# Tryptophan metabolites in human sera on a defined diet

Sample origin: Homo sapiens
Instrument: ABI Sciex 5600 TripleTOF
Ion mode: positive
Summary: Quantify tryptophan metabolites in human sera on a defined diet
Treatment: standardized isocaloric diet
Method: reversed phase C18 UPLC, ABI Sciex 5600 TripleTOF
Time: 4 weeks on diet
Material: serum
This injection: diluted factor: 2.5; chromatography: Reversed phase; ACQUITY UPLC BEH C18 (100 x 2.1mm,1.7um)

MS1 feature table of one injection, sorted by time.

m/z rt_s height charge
379.326 932 3.6e2 -
355.150 932 2.2e2 -
416.832 932 2.0e2 -
301.176 932 2.0e2 -
393.376 932 1.7e2 -
221.175 932 1.5e2 -
341.132 932 1.5e2 -
219.196 932 1.5e2 -
450.411 932 1.4e2 -
402.307 932 1.0e2 -
337.310 932 8.9e1 -
351.283 932 7.3e1 -
209.210 934 3.5e2 -
376.361 934 3.1e2 -
435.319 934 2.8e2 -
305.190 934 2.4e2 -
417.341 934 1.6e2 -
130.061 934 1.1e2 -
125.104 934 9.0e1 -
282.280 934 7.8e1 -
427.354 936 5.4e2 1
385.335 936 4.7e2 -
441.344 936 3.2e2 -
305.277 936 3.2e2 -
337.203 936 1.4e2 -
293.238 936 1.3e2 -
363.349 936 1.3e2 -
220.204 936 9.3e1 -
464.397 936 8.2e1 -
354.227 936 7.2e1 -
227.224 938 6.0e2 -
380.251 938 3.7e2 1
407.385 938 2.7e2 -
395.258 938 1.4e2 -
199.224 938 1.3e2 -
365.310 938 1.2e2 -
371.270 938 1.1e2 -
155.195 938 1.0e2 -
118.096 938 1.0e2 -
423.391 938 8.8e1 -
84.966 938 8.2e1 -
211.190 938 6.2e1 -
53.847 938 5.8e1 -
185.172 941 5.3e2 -
279.262 941 4.3e2 -
181.176 941 3.7e2 -
331.300 941 3.6e2 -
157.137 941 3.5e2 -
474.201 941 3.2e2 -
423.311 941 3.0e2 -
339.221 941 3.0e2 -
195.194 941 2.7e2 -
153.141 941 2.5e2 -
143.120 941 2.3e2 -
327.265 941 2.3e2 -
321.246 941 2.2e2 -
177.181 941 2.1e2 -
403.402 941 1.9e2 -
139.124 941 1.9e2 -
129.102 941 1.9e2 -
141.176 941 1.4e2 -
127.159 941 1.3e2 -
457.379 941 1.2e2 -
364.300 941 1.1e2 -
410.344 941 1.1e2 -
299.289 941 9.2e1 -
309.330 943 5.6e2 -
171.154 943 5.3e2 1
473.199 943 5.0e2 -
367.374 943 2.8e2 -
167.159 943 2.8e2 -
163.163 943 2.4e2 -
149.146 943 2.4e2 -
241.241 943 2.4e2 -
291.300 943 2.3e2 -
191.198 943 2.3e2 -
125.106 943 1.8e2 -
341.216 943 1.8e2 -
223.228 943 1.3e2 -
115.084 943 9.1e1 -
178.178 943 7.9e1 -
169.212 943 6.5e1 -
307.255 943 5.3e1 -
381.302 945 2.6e2 -
481.409 945 2.4e2 -
297.311 945 1.9e2 -
350.239 945 1.5e2 -
299.172 945 1.3e2 -
445.420 945 1.2e2 -
294.273 945 6.7e1 -
279.412 948 5.4e2 -
170.170 948 3.7e2 -
493.170 948 2.9e2 -
393.131 948 2.8e2 -
451.425 948 2.6e2 -
433.418 948 2.4e2 -
193.178 948 1.0e2 -
349.331 950 5.5e2 -
361.350 950 1.7e2 -
466.231 950 1.6e2 -
307.296 950 1.5e2 -
427.404 950 1.3e2 -
311.292 950 1.3e2 -
442.350 950 1.3e2 -
477.374 950 1.2e2 -
448.405 950 1.2e2 -
443.390 950 1.0e2 -
383.334 950 9.6e1 -
425.268 950 8.4e1 -
366.415 950 8.2e1 -
427.354 952 6.0e2 -
341.304 952 5.8e2 -
467.355 952 5.4e2 -
297.274 952 3.6e2 -
409.343 952 3.4e2 -
364.352 952 2.7e2 -
371.205 952 1.6e2 -
407.392 952 1.6e2 -
468.351 952 1.6e2 -
337.274 952 1.4e2 -
236.192 952 1.3e2 -
371.402 952 1.1e2 -
241.277 952 1.0e2 -
342.818 952 1.0e2 -
425.412 952 1.0e2 -
188.074 952 8.0e1 -
465.411 955 4.2e2 -
424.322 955 2.1e2 -
373.317 955 1.6e2 -
421.376 955 1.4e2 -
489.378 955 1.2e2 -
268.299 955 1.2e2 -
397.273 955 1.0e2 -
353.340 955 9.7e1 -
253.242 957 1.2e2 -
179.160 957 1.1e2 -
164.160 957 9.5e1 -
295.185 957 6.1e1 -
238.242 959 1.8e2 -
109.110 959 1.5e2 -
199.208 959 1.3e2 -
364.852 959 1.2e2 -
161.147 959 1.2e2 -
425.299 959 9.3e1 -
100.084 959 5.9e1 -
198.205 961 5.1e2 -
184.188 961 5.1e2 -
170.170 961 4.4e2 -
156.152 961 4.1e2 -
224.224 961 3.7e2 -
159.624 961 3.7e2 -
210.206 961 3.3e2 -
435.318 961 3.2e2 -
142.135 961 3.0e2 -
196.189 961 2.5e2 -
182.172 961 1.9e2 -
135.129 961 1.8e2 -
212.222 961 1.7e2 -
299.270 961 1.6e2 -
95.093 961 1.5e2 -
417.342 961 1.3e2 -
81.075 961 1.1e2 -
387.295 961 1.1e2 -
165.142 961 1.0e2 -
275.193 961 9.3e1 -
399.354 961 6.7e1 -
127.124 961 5.6e1 -
115.974 961 4.4e1 -
165.180 964 4.7e2 -
335.163 964 3.8e2 -
359.355 964 3.8e2 -
286.312 964 3.2e2 -
179.196 964 2.7e2 -
293.315 964 2.7e2 -
284.326 964 2.5e2 -
128.118 964 2.5e2 -
151.162 964 2.2e2 -
267.297 964 2.0e2 -
382.270 964 1.8e2 -
149.146 964 1.7e2 -
137.144 964 1.7e2 -
332.328 964 1.6e2 -
262.281 964 1.4e2 -
121.111 964 1.2e2 -
331.301 964 9.7e1 -
147.129 964 8.1e1 -
167.050 964 6.9e1 -
341.343 966 5.4e2 -
487.397 966 4.2e2 -
207.195 966 1.0e2 -
339.305 966 8.2e1 -
341.230 966 7.1e1 -
133.113 966 6.7e1 -
103.964 966 5.9e1 -
489.411 968 3.6e2 -
431.400 968 2.1e2 -
450.418 968 1.8e2 -
475.431 968 1.1e2 -
313.307 968 8.5e1 -
389.383 968 8.4e1 -
429.310 971 1.7e2 -
126.972 971 1.1e2 -
136.074 971 1.1e2 -
239.113 971 9.3e1 -
493.368 971 8.8e1 -
242.308 971 6.2e1 -
313.177 973 1.5e2 -
463.395 973 1.3e2 -
175.164 973 1.3e2 -
199.113 973 1.2e2 -
341.307 973 1.2e2 -
239.264 973 6.2e1 -
380.319 975 5.5e2 -
354.293 975 2.7e2 -
226.203 975 2.6e2 -
406.888 975 1.2e2 -
211.190 975 1.0e2 -
399.390 975 8.8e1 -
295.258 975 7.5e1 -
394.383 975 7.3e1 -
409.338 975 5.0e1 -
471.398 978 2.8e2 -
403.403 978 2.7e2 1
189.182 978 1.4e2 -
393.257 978 1.3e2 -
490.417 978 8.2e1 -
371.307 980 1.1e2 2
473.381 982 1.4e2 -
235.193 982 9.0e1 -
427.391 982 6.9e1 -
350.292 982 5.8e1 -
457.401 982 5.2e1 -
364.299 984 1.9e2 2
299.291 984 1.9e2 -
239.262 984 1.6e2 -
425.826 984 1.4e2 -
335.255 984 1.4e2 -
397.800 984 1.2e2 -
445.377 984 1.1e2 -
361.203 984 8.6e1 -
411.373 984 6.4e1 -
143.119 984 4.5e1 -
375.332 987 5.3e2 1
487.394 987 4.2e2 -
488.539 987 3.6e2 1
431.328 987 3.4e2 2
409.313 987 3.2e2 2
247.268 987 2.7e2 -
344.327 987 2.7e2 -
305.188 987 2.7e2 -
423.817 987 2.4e2 -
400.317 987 2.1e2 2
387.296 987 2.0e2 2
334.311 987 1.9e2 -
466.414 987 1.9e2 -
427.301 987 1.7e2 -
405.416 987 1.7e2 -
411.307 987 1.6e2 -
410.809 987 1.6e2 -
367.340 987 1.5e2 -
445.419 987 1.5e2 -
349.222 987 1.5e2 -
447.432 987 1.4e2 -
315.208 987 1.4e2 -
298.343 987 1.4e2 -
351.341 987 1.4e2 -
349.325 987 1.3e2 -
199.189 987 1.2e2 -
399.308 987 1.2e2 -
416.329 987 1.2e2 -
355.826 987 1.2e2 -
307.252 987 1.1e2 -
305.279 987 1.0e2 -
338.312 987 1.0e2 -
255.260 987 9.9e1 -
476.367 987 9.4e1 -
319.232 987 9.0e1 -
401.385 987 8.9e1 -
220.201 987 7.7e1 -
432.404 987 7.4e1 -
351.220 987 7.2e1 -
143.972 987 6.9e1 -
171.155 987 6.8e1 -
158.976 987 6.5e1 -
321.245 987 5.8e1 -
435.322 989 5.0e2 -
183.155 989 2.6e2 -
406.384 989 2.5e2 -
163.126 989 2.1e2 -
181.140 989 1.9e2 -
393.375 989 1.6e2 2
345.322 989 8.5e1 -
261.158 989 7.7e1 -
103.964 989 7.4e1 -
99.977 989 7.3e1 -
94.072 989 6.0e1 -
457.408 991 1.2e2 -
395.323 991 1.1e2 -
241.241 991 6.1e1 -
371.270 994 1.5e2 -
348.323 994 1.0e2 -
373.284 994 9.4e1 -
301.173 994 8.8e1 -
295.184 994 8.3e1 -
215.147 994 6.5e1 -
178.176 994 6.3e1 -
273.196 994 6.3e1 -
482.461 996 4.0e2 -
311.288 996 1.5e2 -
342.401 996 1.0e2 -
303.337 996 9.9e1 -
372.356 996 9.2e1 -
243.235 998 3.9e2 -
391.376 998 3.1e2 -
223.191 998 2.4e2 -
123.127 998 2.3e2 -
137.145 998 1.9e2 -
195.156 998 1.6e2 -
173.095 998 1.5e2 -
391.229 998 1.1e2 -
179.160 998 1.0e2 -
387.292 998 1.0e2 -
100.965 998 8.7e1 -
251.227 998 8.4e1 -
51.013 998 8.0e1 -
295.260 998 7.5e1 -
147.129 998 7.1e1 -
251.153 998 6.8e1 -
393.306 998 6.6e1 -
475.429 998 6.4e1 -
97.109 998 5.9e1 -
469.443 1001 5.8e2 -
399.352 1001 5.8e2 -
481.405 1001 4.9e2 -
491.428 1001 4.7e2 -
449.414 1001 4.4e2 -
394.345 1001 4.0e2 -
337.363 1001 3.2e2 -
499.385 1001 2.8e2 -
433.337 1001 2.2e2 -
463.389 1001 1.6e2 -
352.256 1001 1.6e2 -
473.389 1001 1.4e2 -
428.336 1001 1.0e2 -
249.210 1001 9.6e1 -
438.427 1001 9.3e1 -
336.363 1003 4.5e2 -
108.090 1003 3.9e2 -
257.202 1003 3.8e2 -
467.426 1003 3.1e2 -
227.224 1003 1.9e2 -
425.328 1003 1.4e2 -
239.174 1003 8.7e1 -
394.304 1003 7.9e1 -
294.273 1003 7.2e1 -
225.208 1003 6.9e1 -
371.861 1005 5.6e2 -
350.333 1005 5.4e2 -
492.425 1005 5.3e2 -
124.097 1005 5.1e2 -
228.219 1005 5.1e2 -
441.348 1005 5.1e2 -
419.361 1005 4.4e2 -
400.319 1005 4.3e2 -
283.202 1005 4.1e2 -
395.409 1005 3.8e2 -
341.347 1005 3.6e2 -
167.085 1005 3.1e2 -
114.100 1005 3.1e2 -
150.142 1005 2.7e2 -
321.311 1005 2.6e2 -
373.310 1005 1.9e2 -
139.124 1005 1.7e2 -
282.278 1005 1.6e2 -
115.975 1005 1.0e2 -
365.341 1007 4.0e2 2
80.055 1007 3.2e2 -
236.261 1007 2.6e2 -
366.276 1007 1.5e2 -
384.818 1007 1.3e2 -
451.422 1012 3.6e2 -
340.327 1012 1.6e2 -
383.337 1012 1.1e2 -
433.382 1012 6.2e1 -
380.321 1014 4.8e2 -
200.184 1014 4.5e2 -
336.167 1014 1.8e2 -
412.006 1017 1.3e2 -
341.340 1017 1.2e2 -
281.277 1019 4.1e2 -
341.201 1019 1.5e2 -
207.195 1019 1.1e2 -
277.243 1019 9.5e1 -
167.050 1021 4.7e2 -
429.289 1021 3.2e2 1
492.431 1021 2.1e2 -
451.431 1021 1.4e2 -
445.412 1021 1.3e2 -
358.339 1021 9.4e1 -
301.176 1021 9.2e1 -
